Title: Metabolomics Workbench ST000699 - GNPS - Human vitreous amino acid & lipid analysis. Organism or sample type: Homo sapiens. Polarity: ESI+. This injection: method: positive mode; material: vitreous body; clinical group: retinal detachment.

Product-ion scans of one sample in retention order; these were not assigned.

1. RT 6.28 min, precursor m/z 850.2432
{"peaks": [[850.249, 100], [819.041, 1], [815.214, 14], [799.195, 2], [781.567, 1], [780.551, 1], [705.136, 2], [577.132, 5], [519.168, 3], [519.128, 2], [503.099, 5], [463.143, 2], [445.117, 21], [429.089, 20], [389.107, 1], [371.101, 28], [355.070, 38], [341.018, 10], [297.086, 4], [281.049, 9], [266.990, 2], [223.064, 4]]}

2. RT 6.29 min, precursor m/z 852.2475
{"peaks": [[852.249, 100], [817.195, 9], [634.350, 3], [521.138, 3], [447.116, 7], [445.117, 7], [431.086, 7], [430.090, 3], [429.082, 5], [389.125, 2], [373.103, 4], [372.101, 6], [371.105, 7], [357.068, 11], [356.070, 10], [355.067, 14], [342.027, 5], [341.014, 2], [283.051, 3], [282.053, 2], [281.060, 4], [268.993, 2]]}

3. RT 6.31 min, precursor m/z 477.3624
{"peaks": [[460.284, 38], [416.983, 36], [391.278, 46], [373.009, 45], [372.944, 45], [363.307, 11], [326.969, 42], [296.894, 20], [225.126, 18], [225.105, 35], [214.944, 17], [202.925, 33], [149.025, 100], [149.018, 14], [133.097, 20], [88.115, 22], [87.093, 55], [59.063, 90], [57.072, 9]]}

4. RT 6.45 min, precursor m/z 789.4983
{"peaks": [[789.502, 100], [787.706, 1], [787.023, 2], [733.548, 2], [733.463, 4], [731.606, 37], [730.487, 23], [729.482, 3], [715.446, 1], [654.373, 1], [606.492, 5], [605.492, 1], [604.532, 1], [584.527, 1], [579.536, 1], [519.239, 1], [481.227, 1], [463.213, 2], [445.204, 1], [327.284, 2], [210.978, 1], [184.073, 9]]}

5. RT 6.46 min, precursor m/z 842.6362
{"peaks": [[842.635, 28], [839.903, 1], [784.583, 100], [184.073, 9]]}

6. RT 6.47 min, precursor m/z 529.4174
{"peaks": [[529.414, 100], [476.463, 13], [139.123, 14], [59.070, 16], [59.062, 24]]}

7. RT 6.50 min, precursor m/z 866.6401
{"peaks": [[822.521, 4], [814.526, 1], [808.587, 100], [806.582, 1], [806.540, 5], [806.509, 5], [806.480, 2], [756.552, 5], [745.456, 2], [700.550, 1], [421.224, 1], [184.073, 10]]}

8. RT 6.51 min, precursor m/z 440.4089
{"peaks": [[440.410, 100], [423.338, 9], [338.976, 6], [325.334, 2], [325.311, 12], [180.978, 14], [156.132, 9], [99.009, 1], [57.076, 6]]}

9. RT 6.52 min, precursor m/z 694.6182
{"peaks": [[694.616, 34], [677.495, 1], [579.534, 100], [407.260, 6], [327.200, 4], [304.170, 3], [253.250, 3], [133.088, 1]]}

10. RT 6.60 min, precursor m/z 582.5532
{"peaks": [[582.556, 100], [506.500, 8], [444.334, 12], [413.265, 2], [59.063, 12]]}

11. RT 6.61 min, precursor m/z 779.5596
{"peaks": [[739.461, 3], [720.529, 100], [651.443, 7], [638.437, 3], [596.539, 51], [580.544, 3], [577.528, 5], [577.509, 2], [504.348, 16], [478.332, 10], [184.072, 3]]}

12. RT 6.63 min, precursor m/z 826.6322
{"peaks": [[826.642, 26], [796.556, 1], [782.563, 3], [768.592, 100], [767.507, 3], [766.598, 43], [758.578, 2], [723.506, 1], [707.526, 5], [583.557, 2], [577.523, 5], [391.290, 1], [184.074, 14]]}

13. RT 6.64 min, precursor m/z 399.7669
{"peaks": [[399.772, 36], [339.222, 21], [321.209, 100], [299.166, 4], [295.199, 11], [163.019, 7], [125.001, 3], [86.095, 2]]}

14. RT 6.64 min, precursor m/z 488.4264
{"peaks": [[430.380, 12], [355.283, 7], [327.253, 100], [326.218, 2], [299.222, 7], [127.112, 7], [57.073, 2]]}

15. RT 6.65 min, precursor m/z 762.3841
{"peaks": [[186.078, 8], [185.078, 30], [184.074, 100], [124.999, 3]]}

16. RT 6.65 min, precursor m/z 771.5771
{"peaks": [[762.593, 1], [761.597, 3], [761.574, 2], [760.586, 100], [723.486, 18], [599.501, 10], [582.550, 2], [577.519, 3], [504.348, 1], [478.324, 1], [413.270, 2], [184.073, 29], [86.098, 1]]}

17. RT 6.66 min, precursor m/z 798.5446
{"peaks": [[798.537, 100], [780.609, 2], [772.064, 1], [739.467, 13], [577.529, 2], [408.304, 1], [398.098, 1], [391.283, 31], [279.159, 4], [261.150, 3], [184.073, 7], [167.036, 3], [162.956, 2], [149.024, 7], [113.134, 2]]}

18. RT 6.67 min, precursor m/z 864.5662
{"peaks": [[864.572, 88], [808.577, 5], [804.602, 4], [804.478, 4], [804.445, 2], [783.569, 3], [782.621, 8], [782.563, 100], [779.631, 12], [723.516, 4], [723.484, 8], [599.500, 2], [599.487, 5], [577.523, 6], [184.072, 4], [146.983, 2]]}

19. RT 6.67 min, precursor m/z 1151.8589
{"peaks": [[1151.866, 11], [941.527, 1], [857.603, 1], [784.571, 2], [783.573, 8], [782.597, 1], [782.562, 22], [779.600, 1], [762.589, 2], [761.587, 100], [760.582, 57], [723.510, 2], [184.076, 5]]}

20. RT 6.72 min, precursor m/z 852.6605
{"peaks": [[835.589, 2], [814.507, 1], [808.486, 5], [796.585, 2], [794.604, 100], [792.604, 1], [184.073, 13]]}

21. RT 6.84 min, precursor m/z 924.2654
{"peaks": [[924.267, 100], [889.251, 3], [889.227, 2], [836.633, 1], [836.609, 1], [832.584, 2], [742.600, 2], [593.174, 1], [519.135, 2], [503.112, 3], [463.131, 1], [445.152, 1], [445.122, 16], [429.089, 19], [371.098, 24], [355.071, 19], [341.022, 5], [326.975, 1], [297.078, 1], [281.055, 5], [223.063, 2], [147.156, 1]]}

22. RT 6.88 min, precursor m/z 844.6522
{"peaks": [[844.645, 37], [786.598, 100], [785.538, 3], [184.073, 12]]}

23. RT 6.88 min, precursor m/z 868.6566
{"peaks": [[868.663, 28], [865.778, 1], [837.552, 2], [832.541, 1], [830.487, 2], [812.621, 1], [812.587, 2], [810.596, 100], [809.566, 1], [808.592, 6], [808.562, 7], [808.487, 6], [807.971, 2], [806.496, 2], [584.324, 4], [564.349, 2], [538.233, 3], [506.356, 1], [502.329, 1], [478.397, 4], [478.373, 1], [184.073, 10]]}

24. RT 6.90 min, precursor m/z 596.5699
{"peaks": [[596.573, 100], [579.479, 3], [561.577, 2], [520.496, 5], [413.258, 1], [59.063, 27]]}

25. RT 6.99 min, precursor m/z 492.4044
{"peaks": [[492.408, 40], [475.442, 7], [475.402, 5], [475.305, 10], [475.286, 13], [475.174, 5], [475.137, 2], [443.260, 4], [419.234, 11], [399.075, 6], [363.183, 4], [363.169, 10], [307.101, 4], [251.050, 11], [149.058, 2], [102.128, 100]]}

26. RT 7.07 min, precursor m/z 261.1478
{"peaks": [[244.193, 4], [233.146, 8], [219.015, 2], [201.026, 12], [200.020, 6], [177.047, 5], [177.005, 3], [160.040, 12], [159.998, 34], [159.035, 3], [159.018, 15], [159.004, 9], [158.993, 14], [141.040, 3], [141.007, 16], [140.001, 15], [116.982, 6], [113.064, 2], [99.981, 19], [98.976, 100], [71.958, 5]]}

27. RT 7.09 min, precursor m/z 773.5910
{"peaks": [[765.606, 1], [764.603, 1], [763.603, 2], [762.600, 100], [725.507, 15], [601.515, 8], [579.531, 4], [492.343, 2], [184.073, 20], [146.982, 1]]}

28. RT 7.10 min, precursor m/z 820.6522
{"peaks": [[820.650, 19], [762.601, 100], [184.074, 12]]}

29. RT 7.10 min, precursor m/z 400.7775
{"peaks": [[400.783, 7], [327.222, 62], [309.224, 52], [309.209, 100], [181.026, 5], [125.003, 9]]}

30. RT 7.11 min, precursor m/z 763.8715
{"peaks": [[761.150, 15], [511.359, 3], [510.356, 2], [185.077, 40], [184.074, 100], [125.000, 5], [86.097, 2]]}

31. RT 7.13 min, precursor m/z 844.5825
{"peaks": [[827.481, 5], [786.660, 4], [786.589, 1], [785.529, 1], [784.584, 100], [725.518, 15], [666.457, 3], [621.322, 2], [614.882, 2], [601.529, 5], [579.538, 3], [492.349, 4], [146.981, 1]]}

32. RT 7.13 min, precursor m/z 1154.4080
{"peaks": [[800.558, 7], [784.584, 100], [784.532, 2], [764.627, 2], [763.612, 29], [763.589, 4], [763.578, 2], [762.625, 37], [762.596, 98], [761.625, 7], [725.557, 5], [725.520, 7], [601.516, 6], [601.501, 2], [184.073, 11]]}

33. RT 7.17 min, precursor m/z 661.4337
{"peaks": [[661.438, 100], [605.377, 26], [576.537, 1], [549.310, 18], [493.255, 13], [437.190, 3]]}

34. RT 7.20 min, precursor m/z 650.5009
{"peaks": [[650.502, 100], [648.469, 3], [632.487, 2], [590.472, 2], [572.478, 2], [570.456, 3], [542.461, 1], [394.273, 5], [352.252, 18], [334.243, 17], [177.115, 1]]}

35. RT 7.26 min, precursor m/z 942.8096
{"peaks": [[810.591, 2], [784.592, 1], [720.541, 2], [552.536, 51], [534.524, 100], [532.825, 1], [516.514, 7], [282.282, 1], [264.267, 10], [184.075, 1]]}

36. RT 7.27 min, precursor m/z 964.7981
{"peaks": [[964.792, 49], [574.517, 100], [573.463, 1], [413.267, 17]]}

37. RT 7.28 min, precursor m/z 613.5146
{"peaks": [[477.904, 8], [358.083, 7], [59.073, 17], [59.063, 100]]}

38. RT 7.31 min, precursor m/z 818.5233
{"peaks": [[818.523, 50], [776.514, 15], [760.601, 2], [759.610, 1], [759.549, 1], [759.514, 3], [758.499, 100], [733.466, 1], [715.459, 19], [624.552, 1], [506.256, 2], [488.243, 2], [463.207, 3], [445.205, 4], [432.220, 2], [429.086, 1], [327.292, 2], [235.999, 1]]}

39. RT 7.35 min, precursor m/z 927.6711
{"peaks": [[927.677, 21], [883.430, 1], [850.453, 2], [850.411, 3], [849.436, 5], [840.623, 3], [839.630, 1], [625.295, 13], [624.791, 16], [624.309, 4], [537.397, 100], [530.354, 1], [413.264, 2], [322.651, 2]]}

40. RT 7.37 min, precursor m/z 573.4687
{"peaks": [[556.342, 15], [538.494, 8], [520.311, 5], [440.376, 3], [412.347, 55], [411.349, 19], [384.319, 100], [383.314, 52], [356.290, 42], [355.289, 14], [328.261, 5], [327.269, 1], [327.253, 8], [300.231, 4], [156.145, 2], [155.147, 9], [127.118, 2], [102.131, 3], [59.063, 34]]}

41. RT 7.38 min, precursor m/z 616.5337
{"peaks": [[599.477, 3], [599.454, 100], [599.378, 34], [581.395, 57], [565.347, 48], [551.327, 12], [543.408, 31], [543.389, 29], [497.376, 26], [487.330, 61], [469.355, 8], [311.085, 8], [311.060, 7], [299.015, 9], [297.039, 4], [286.992, 9], [283.209, 7], [283.012, 13], [268.999, 15], [254.981, 12], [102.129, 56], [88.113, 1]]}

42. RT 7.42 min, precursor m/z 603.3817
{"peaks": [[586.348, 11], [521.376, 21], [441.395, 14], [279.117, 8], [173.158, 9], [89.116, 24], [88.112, 100], [88.074, 4]]}

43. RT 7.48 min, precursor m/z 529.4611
{"peaks": [[529.462, 100], [512.487, 6], [512.462, 3], [487.470, 3], [487.445, 2], [473.405, 5], [413.275, 2], [413.261, 2], [235.174, 8], [219.177, 2], [217.160, 1], [203.107, 1], [161.096, 4], [139.122, 15], [139.082, 1], [102.129, 2], [59.063, 33]]}

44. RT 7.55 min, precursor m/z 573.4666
{"peaks": [[573.470, 100], [571.645, 1], [556.437, 1], [538.478, 1], [413.267, 1], [412.351, 8], [411.342, 4], [384.319, 20], [383.316, 12], [356.288, 7], [355.284, 3], [183.190, 1], [182.192, 1], [156.146, 1], [155.143, 1], [127.109, 1], [59.063, 25]]}

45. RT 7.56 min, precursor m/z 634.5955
{"peaks": [[634.595, 100], [617.509, 12], [617.471, 4], [617.427, 6], [599.501, 13], [435.362, 2], [363.158, 1], [361.269, 4], [313.275, 29], [312.271, 2], [309.280, 7], [287.238, 5], [269.226, 6], [239.150, 22], [187.143, 1], [177.114, 2], [151.092, 1], [133.087, 5], [119.086, 1], [89.063, 1], [88.113, 1], [59.067, 1]]}

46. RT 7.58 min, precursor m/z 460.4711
{"peaks": [[460.470, 9], [443.331, 2], [425.355, 7], [383.313, 3], [380.337, 3], [363.312, 4], [355.285, 40], [355.250, 4], [327.254, 50], [299.222, 100], [299.187, 8], [298.267, 3], [271.190, 54], [155.143, 4], [127.112, 8], [107.070, 6], [99.080, 2], [89.061, 2], [88.112, 3], [71.089, 2], [69.048, 4], [57.072, 5]]}

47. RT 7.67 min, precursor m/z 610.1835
{"peaks": [[610.191, 100], [415.058, 6], [400.974, 1], [371.092, 1], [355.098, 16], [355.069, 60], [326.965, 1], [284.998, 4], [281.050, 12], [267.000, 8], [221.088, 2], [221.075, 6]]}

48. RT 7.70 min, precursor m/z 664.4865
{"peaks": [[608.391, 100], [607.388, 11], [552.331, 68], [551.329, 17], [496.268, 68], [495.266, 28], [440.207, 14], [439.202, 11], [384.140, 3], [383.136, 2]]}

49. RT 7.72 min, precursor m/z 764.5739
{"peaks": [[764.570, 100], [579.533, 25], [413.266, 1], [102.129, 18]]}

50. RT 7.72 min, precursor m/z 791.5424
{"peaks": [[791.543, 100], [685.429, 71], [186.083, 3], [185.075, 3], [184.095, 4], [184.074, 68], [129.103, 61], [125.000, 3], [87.060, 10], [59.062, 3]]}

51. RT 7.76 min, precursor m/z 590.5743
{"peaks": [[590.570, 100], [588.701, 1], [588.660, 1], [573.536, 1], [573.401, 3], [439.372, 1], [391.359, 1], [391.337, 5], [377.328, 2], [309.287, 1], [200.236, 7], [195.123, 26], [177.110, 1], [133.085, 6], [89.060, 2], [71.087, 1]]}

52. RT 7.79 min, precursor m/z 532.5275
{"peaks": [[532.533, 46], [515.412, 100], [497.354, 3], [399.268, 1], [371.245, 2], [371.225, 2], [355.281, 5], [347.221, 2], [333.298, 4], [329.215, 36], [327.256, 3], [227.129, 1], [161.026, 4], [151.095, 24], [143.017, 27], [133.087, 2], [115.022, 3], [89.062, 3], [89.006, 3], [55.020, 3]]}

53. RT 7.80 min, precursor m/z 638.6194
{"peaks": [[621.630, 3], [621.516, 6], [621.312, 100], [603.529, 45], [603.493, 1], [565.248, 14], [509.187, 22], [488.415, 2], [477.402, 4], [453.128, 3], [341.286, 2], [341.264, 3], [340.291, 4], [335.170, 4], [311.307, 3], [279.113, 6], [271.216, 5], [197.136, 2], [59.068, 4], [59.062, 3]]}

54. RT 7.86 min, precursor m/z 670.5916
{"peaks": [[670.601, 100], [653.294, 36], [610.257, 6], [597.237, 4], [413.271, 3], [280.271, 1], [280.259, 3], [280.204, 3], [279.091, 10], [133.089, 1], [88.113, 36], [59.063, 2]]}

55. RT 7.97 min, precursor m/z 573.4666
{"peaks": [[513.232, 8], [497.295, 8], [412.344, 49], [411.348, 38], [384.317, 100], [383.313, 55], [356.307, 7], [356.290, 22], [355.283, 9], [183.190, 23], [155.140, 5], [127.114, 5], [59.063, 42], [57.074, 6]]}

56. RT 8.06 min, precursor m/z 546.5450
{"peaks": [[546.544, 100], [529.362, 3], [511.394, 4], [427.315, 3], [385.320, 29], [384.319, 13], [383.320, 8], [357.289, 32], [356.322, 2], [356.286, 21], [355.298, 3], [355.282, 8], [333.296, 7], [329.257, 5], [328.252, 2], [156.150, 4], [156.111, 2], [151.096, 50], [133.087, 3], [127.112, 3], [89.060, 5], [57.074, 3]]}

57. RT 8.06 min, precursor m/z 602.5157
{"peaks": [[602.525, 100], [441.387, 2], [141.123, 2], [102.134, 4], [88.113, 50], [88.075, 1]]}

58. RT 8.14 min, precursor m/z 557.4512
{"peaks": [[557.459, 100], [476.805, 3], [415.284, 3], [167.079, 6], [59.064, 48]]}

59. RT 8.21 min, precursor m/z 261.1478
{"peaks": [[219.058, 5], [177.004, 4], [160.001, 40], [159.041, 2], [159.028, 8], [159.006, 2], [158.995, 7], [158.984, 6], [142.035, 2], [141.003, 28], [140.001, 36], [99.978, 20], [98.977, 100], [88.116, 5], [56.970, 9]]}

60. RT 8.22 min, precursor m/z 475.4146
{"peaks": [[475.420, 52], [440.382, 27], [419.369, 26], [419.349, 88], [419.232, 12], [328.273, 3], [314.199, 8], [205.124, 10], [167.071, 55], [163.118, 5], [163.110, 17], [149.058, 100], [121.066, 8], [107.050, 47], [71.087, 10], [57.073, 4]]}

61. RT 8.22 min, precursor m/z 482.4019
{"peaks": [[482.400, 100], [465.380, 51], [283.170, 46], [221.134, 4], [177.113, 21], [133.083, 15], [89.060, 12]]}

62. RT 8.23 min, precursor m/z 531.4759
{"peaks": [[475.420, 100], [475.379, 11], [419.353, 95], [370.269, 20], [369.292, 10], [369.268, 13], [356.289, 24], [355.290, 39], [345.214, 14], [345.206, 6], [342.238, 29], [327.250, 37], [239.104, 3], [167.079, 4], [167.071, 21], [163.110, 13], [149.061, 68], [107.051, 16], [104.999, 9], [88.112, 2]]}

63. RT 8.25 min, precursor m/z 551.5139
{"peaks": [[551.512, 92], [534.498, 13], [534.479, 8], [478.457, 7], [478.422, 85], [477.511, 16], [477.423, 56], [422.365, 100], [421.366, 19], [421.347, 20], [420.350, 24], [220.179, 5], [169.073, 17], [168.072, 22], [167.067, 14], [164.116, 3], [151.067, 8], [150.062, 40], [149.057, 30], [109.055, 6], [108.052, 9], [107.048, 14]]}
